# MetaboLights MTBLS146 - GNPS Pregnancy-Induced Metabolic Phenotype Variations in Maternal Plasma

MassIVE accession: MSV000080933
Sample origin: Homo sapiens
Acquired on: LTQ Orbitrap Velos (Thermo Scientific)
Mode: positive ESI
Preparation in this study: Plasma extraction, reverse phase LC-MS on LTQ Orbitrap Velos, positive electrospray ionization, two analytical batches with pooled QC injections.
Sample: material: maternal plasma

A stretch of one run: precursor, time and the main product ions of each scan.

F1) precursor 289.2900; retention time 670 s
LARGE, >33% | 106.143; 271.332; 88.117
MEDIUM, 8-33% | 244.300; 107.104
SMALL, <8% | 89.089; 245.305

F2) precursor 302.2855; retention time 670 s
LARGE, >33% | 201.150; 285.242; 132.101; 202.125
MEDIUM, 8-33% | 104.077; 183.132; 131.109; 284.258; 173.116; 158.105; 176.162; 103.073; 228.206
SMALL, <8% | 150.156; 220.184; 155.181; 207.226; 240.282; 115.048; 258.258; 219.146; 159.149; 90.070; 141.124; 165.160; 129.071; 225.282; 241.289

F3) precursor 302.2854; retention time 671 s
LARGE, >33% | 201.167; 132.128; 285.279; 202.177
MEDIUM, 8-33% | 104.115; 183.157; 131.111; 246.237; 158.147; 173.145; 103.105; 176.144
SMALL, <8% | 228.219; 150.181; 141.180; 155.134; 220.188; 258.272; 207.184; 115.092; 116.112; 189.213; 159.127; 99.130; 127.152; 157.166

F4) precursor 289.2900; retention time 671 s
LARGE, >33% | 106.147; 88.123
SMALL, <8% | 271.987

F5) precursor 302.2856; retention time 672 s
LARGE, >33% | 201.157; 132.084; 285.266; 202.131
MEDIUM, 8-33% | 104.083; 183.150; 131.087; 246.209; 158.155; 173.125; 228.262; 103.078; 176.224
SMALL, <8% | 150.102; 220.145; 240.283; 159.104; 115.079; 258.208; 219.127; 225.157; 184.171; 129.119; 241.258

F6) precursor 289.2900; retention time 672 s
LARGE, >33% | 257.138; 118.139; 187.139; 261.255; 202.195; 243.196; 173.115; 274.163; 201.195; 119.104
MEDIUM, 8-33% | 175.960; 260.196; 229.264; 246.309; 131.156; 228.267; 133.173; 145.187

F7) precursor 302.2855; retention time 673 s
LARGE, >33% | 201.152; 132.113; 285.287; 202.145
MEDIUM, 8-33% | 104.125; 183.194; 131.116; 246.268; 173.139; 158.172; 103.123; 176.134
SMALL, <8% | 228.247; 150.106; 240.285; 90.067; 141.114; 129.068; 207.142; 219.180; 258.277; 159.162; 122.102

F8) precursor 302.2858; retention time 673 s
LARGE, >33% | 201.194; 132.156; 285.286; 202.197
MEDIUM, 8-33% | 104.129; 183.180; 131.165; 246.288; 173.175; 103.137; 176.179; 228.261; 284.353
SMALL, <8% | 150.152; 220.216; 141.105; 207.190; 90.091; 219.220; 99.126; 258.234; 184.185; 129.143; 101.137

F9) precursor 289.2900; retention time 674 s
LARGE, >33% | 107.122; 245.295
SMALL, <8% | 272.081; 118.097; 257.001; 242.290; 246.016; 99.079; 107.958; 175.169; 286.344; 257.934; 91.058

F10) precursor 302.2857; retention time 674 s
LARGE, >33% | 201.147; 132.120; 285.281; 202.152
MEDIUM, 8-33% | 104.093; 183.186; 131.097; 246.265; 173.155; 158.136; 103.121; 228.260; 176.134
SMALL, <8% | 284.321; 150.078; 155.084; 240.304; 90.091; 220.169; 159.121; 219.136; 207.153; 115.091; 258.221; 225.236; 116.125; 157.173; 122.119

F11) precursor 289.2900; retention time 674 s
LARGE, >33% | 106.109
MEDIUM, 8-33% | 102.134; 244.302; 107.101
SMALL, <8% | 89.104; 245.304

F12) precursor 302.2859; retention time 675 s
LARGE, >33% | 201.125; 132.092; 285.235; 202.123
MEDIUM, 8-33% | 104.102; 131.082; 183.139; 246.246; 173.152; 158.138; 103.088; 228.241; 176.109
SMALL, <8% | 150.061; 240.271; 155.117; 141.100; 219.179; 220.182; 159.082; 258.277; 207.165; 170.189; 115.111; 129.126; 116.080; 101.123; 99.064

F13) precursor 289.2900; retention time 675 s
LARGE, >33% | 106.136; 88.123
MEDIUM, 8-33% | 102.133; 107.128

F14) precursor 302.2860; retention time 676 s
LARGE, >33% | 201.180; 132.134; 202.175; 285.297
MEDIUM, 8-33% | 104.114; 183.170; 131.131; 246.284; 173.182; 158.171; 176.175; 103.104; 228.266
SMALL, <8% | 150.106; 155.164; 90.125; 220.229; 240.281; 141.142; 219.173; 115.107; 159.149; 170.218; 258.312; 207.126; 129.110; 184.123

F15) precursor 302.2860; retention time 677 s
LARGE, >33% | 201.126; 132.092; 202.126; 285.236
MEDIUM, 8-33% | 104.081; 183.158; 131.103; 246.252; 173.115; 158.156; 103.092; 176.131; 228.279; 150.129
SMALL, <8% | 284.312; 220.164; 90.042; 141.120; 155.158; 219.106; 115.151; 159.147; 170.216; 116.122; 129.166; 240.234; 258.255; 207.197

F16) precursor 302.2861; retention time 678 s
LARGE, >33% | 201.167; 132.114; 202.151; 285.284; 104.124
MEDIUM, 8-33% | 183.164; 131.122; 158.162; 173.142; 103.127; 228.269; 176.178
SMALL, <8% | 150.132; 155.160; 219.135; 159.166; 141.112; 220.263; 115.116; 116.139; 170.201; 157.125; 129.133; 127.158; 258.317; 75.073

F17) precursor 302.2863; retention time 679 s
LARGE, >33% | 201.154; 132.082; 202.148
MEDIUM, 8-33% | 285.244; 104.077; 131.123; 183.134; 246.285; 173.115; 158.141; 103.079; 176.140; 228.242
SMALL, <8% | 150.118; 155.130; 220.173; 90.071; 141.127; 115.109; 219.229; 159.148; 170.218; 258.223; 116.134; 122.121

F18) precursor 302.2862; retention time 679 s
LARGE, >33% | 201.186; 132.133; 202.178
MEDIUM, 8-33% | 104.113; 285.273; 131.166; 183.181; 103.135; 158.166; 173.200; 176.180; 228.290; 150.132
SMALL, <8% | 220.233; 155.174; 258.251; 219.239; 159.135; 184.186

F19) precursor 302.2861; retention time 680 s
LARGE, >33% | 132.094; 201.155; 202.135; 104.105
MEDIUM, 8-33% | 131.120; 183.166; 285.224; 158.134; 246.261; 103.085; 173.116; 176.204; 284.341; 228.203; 150.110
SMALL, <8% | 155.196; 90.082; 141.107; 220.187; 258.312; 159.150; 115.115; 170.217; 219.241; 129.093; 240.256

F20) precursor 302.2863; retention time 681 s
LARGE, >33% | 132.099; 201.136; 202.133
MEDIUM, 8-33% | 104.076; 131.103; 183.149; 158.135; 246.306; 103.110; 285.239; 173.120; 176.116; 228.283
SMALL, <8% | 150.092; 219.155; 170.202; 220.189; 155.115; 141.122; 159.122; 115.131; 258.239; 184.181

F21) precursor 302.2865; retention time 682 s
LARGE, >33% | 132.118; 201.147; 202.154; 104.110
MEDIUM, 8-33% | 131.117; 183.146; 158.154; 246.262; 103.114; 284.346; 176.155; 173.130
SMALL, <8% | 285.233; 150.133; 228.246; 220.174; 155.103; 258.207; 115.096; 141.146; 90.050; 159.174; 219.136; 122.090

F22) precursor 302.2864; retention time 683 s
LARGE, >33% | 132.101; 201.161; 202.161; 104.112
MEDIUM, 8-33% | 131.128; 183.166; 158.164; 284.337; 103.114; 246.295; 176.144; 173.183
SMALL, <8% | 285.298; 150.107; 170.173; 258.250; 155.190; 214.201; 220.222; 141.145; 219.255; 270.082; 129.095; 240.303; 256.247; 159.141

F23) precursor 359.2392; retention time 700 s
LARGE, >33% | 299.077; 341.405; 327.257
MEDIUM, 8-33% | 185.149; 313.209; 303.288; 315.283; 285.147; 331.319
SMALL, <8% | 323.365; 329.397; 106.044; 345.008; 173.173; 269.315; 247.132; 175.192; 317.296; 277.302; 261.189; 339.224; 229.201; 316.257; 237.169; 216.222; 343.271; 163.127; 271.258

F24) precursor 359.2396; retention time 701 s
LARGE, >33% | 299.106; 341.317; 327.294
MEDIUM, 8-33% | 185.126; 313.311; 315.354; 303.212; 329.214; 314.307; 167.170
SMALL, <8% | 269.290; 342.203; 285.263; 339.402; 326.161; 344.323; 277.226; 216.169; 312.267; 331.369; 189.113; 261.169; 207.169; 209.011; 328.148; 309.365; 259.277

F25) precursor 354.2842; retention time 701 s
LARGE, >33% | 103.121; 175.145
MEDIUM, 8-33% | 337.383

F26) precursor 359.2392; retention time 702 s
LARGE, >33% | 299.090; 341.357; 327.404
MEDIUM, 8-33% | 185.133; 303.373; 315.239; 313.334; 167.135
SMALL, <8% | 309.338; 189.100; 317.130; 314.327; 300.157; 342.306; 297.681; 328.752; 290.034; 216.174; 275.202; 187.170; 285.305; 329.374; 281.213

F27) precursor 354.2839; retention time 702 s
LARGE, >33% | 103.113; 175.101
MEDIUM, 8-33% | 337.340

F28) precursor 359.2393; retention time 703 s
LARGE, >33% | 299.088
MEDIUM, 8-33% | 327.238; 185.224; 313.298; 315.367; 285.069; 303.286
SMALL, <8% | 167.144; 317.101; 342.314; 247.259; 331.162; 314.675; 261.304; 219.274; 300.279; 244.778; 345.226; 194.173; 329.357; 343.028; 339.406; 330.241; 237.236; 269.301; 304.358; 309.380; 183.106

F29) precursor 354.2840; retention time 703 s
LARGE, >33% | 103.079; 175.060
MEDIUM, 8-33% | 337.285
SMALL, <8% | 308.083

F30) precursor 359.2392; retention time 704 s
LARGE, >33% | 299.061; 341.342
MEDIUM, 8-33% | 327.284; 340.380; 185.180; 315.269; 303.245
SMALL, <8% | 328.658; 175.147; 216.187; 331.410; 313.308; 285.153; 323.368; 309.353; 297.223; 257.300; 342.159; 167.100; 329.404; 201.109; 339.189

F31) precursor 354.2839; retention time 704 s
LARGE, >33% | 103.085; 175.116
MEDIUM, 8-33% | 337.293

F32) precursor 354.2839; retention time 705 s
LARGE, >33% | 103.120; 175.126
MEDIUM, 8-33% | 337.345

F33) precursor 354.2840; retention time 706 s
LARGE, >33% | 103.134; 175.103
MEDIUM, 8-33% | 337.341

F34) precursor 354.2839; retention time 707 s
LARGE, >33% | 103.117; 175.110
MEDIUM, 8-33% | 337.195

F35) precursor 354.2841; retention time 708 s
LARGE, >33% | 103.087; 175.084
MEDIUM, 8-33% | 337.301

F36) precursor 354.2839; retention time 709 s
LARGE, >33% | 103.114; 175.106
MEDIUM, 8-33% | 337.328

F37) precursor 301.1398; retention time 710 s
LARGE, >33% | 245.149; 283.233
MEDIUM, 8-33% | 269.149; 255.260; 171.054; 257.211; 273.245; 241.187
SMALL, <8% | 272.292; 256.303; 217.093; 188.983; 199.080; 285.151; 258.230; 161.135; 243.280; 173.204; 284.322; 259.317; 271.324; 270.228; 286.254; 163.163; 231.247; 213.135; 201.131; 233.208

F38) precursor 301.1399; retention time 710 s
LARGE, >33% | 245.130; 283.277
MEDIUM, 8-33% | 269.163; 171.105; 255.241; 272.215; 257.240; 258.300; 241.202
SMALL, <8% | 271.075; 256.269; 199.117; 286.238; 243.286; 161.038; 282.159; 188.998; 265.219; 217.220; 227.210; 213.172; 273.288; 173.193; 231.211; 285.212; 200.995; 187.184; 259.135

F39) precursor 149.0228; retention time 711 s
LARGE, >33% | 116.974; 121.015
MEDIUM, 8-33% | 118.995; 93.070; 107.127; 131.120
SMALL, <8% | 105.102; 135.063; 122.034

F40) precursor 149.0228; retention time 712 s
LARGE, >33% | 116.981; 121.061
MEDIUM, 8-33% | 118.983
SMALL, <8% | 133.073; 135.023; 122.041; 129.075; 85.035; 132.113

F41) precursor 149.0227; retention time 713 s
LARGE, >33% | 116.995; 121.004
MEDIUM, 8-33% | 119.062; 93.054; 131.046
SMALL, <8% | 105.107; 132.093; 122.130; 135.129; 85.020

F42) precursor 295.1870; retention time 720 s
LARGE, >33% | 232.852; 277.241; 183.048
MEDIUM, 8-33% | 263.220; 265.075
SMALL, <8% | 251.083; 249.193; 237.191; 267.117; 219.038; 253.222; 259.311; 223.132; 171.028; 233.782; 238.251; 280.286; 199.131; 276.334; 245.292; 221.160; 266.232; 252.170; 239.202; 254.310; 161.157; 197.164; 231.259

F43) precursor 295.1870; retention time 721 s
LARGE, >33% | 232.917; 183.094; 277.266
MEDIUM, 8-33% | 263.303; 251.077; 265.053
SMALL, <8% | 249.271; 259.306; 264.221; 267.175; 218.992; 161.077; 234.021; 280.257; 223.129; 245.271; 171.156; 252.307; 137.155; 235.286; 151.170

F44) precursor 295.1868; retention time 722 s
LARGE, >33% | 232.935; 183.044; 277.305
MEDIUM, 8-33% | 263.112; 265.118
SMALL, <8% | 264.220; 267.270; 249.273; 280.306; 233.948; 251.062; 165.135; 223.180; 219.062; 281.290; 253.235; 199.227; 211.117; 266.317; 278.337; 195.224; 252.246

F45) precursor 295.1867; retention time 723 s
LARGE, >33% | 183.053; 232.897; 277.312
MEDIUM, 8-33% | 263.319; 265.047
SMALL, <8% | 252.166; 280.231; 235.288; 251.037; 223.148; 250.192; 237.298; 241.299; 221.266; 278.312; 199.054; 175.158

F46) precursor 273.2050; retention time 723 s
LARGE, >33% | 161.098; 143.083
MEDIUM, 8-33% | 241.195
SMALL, <8% | 129.068; 111.098; 229.144; 255.138

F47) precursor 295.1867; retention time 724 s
LARGE, >33% | 183.027; 232.925; 277.309
MEDIUM, 8-33% | 264.909; 263.324
SMALL, <8% | 251.083; 233.986; 266.239; 280.311; 219.060; 249.256; 238.287; 224.219; 235.137; 167.137; 223.093; 111.134

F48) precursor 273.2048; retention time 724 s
LARGE, >33% | 161.053; 143.054
MEDIUM, 8-33% | 241.135
SMALL, <8% | 129.060; 111.040; 229.172; 255.256

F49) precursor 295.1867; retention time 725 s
LARGE, >33% | 183.029; 232.908; 277.255
MEDIUM, 8-33% | 263.017; 265.152
SMALL, <8% | 233.917; 250.941; 267.309; 264.215; 253.250; 252.195; 218.984; 237.038

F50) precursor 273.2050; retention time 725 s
LARGE, >33% | 161.073; 143.090
MEDIUM, 8-33% | 241.189
SMALL, <8% | 111.131; 228.172

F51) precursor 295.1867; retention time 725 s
LARGE, >33% | 183.016; 232.896; 277.226
MEDIUM, 8-33% | 263.210
SMALL, <8% | 233.840; 267.225; 235.116; 245.252; 280.202; 211.090; 265.177; 249.260; 193.135; 262.115; 178.949; 225.147; 175.074
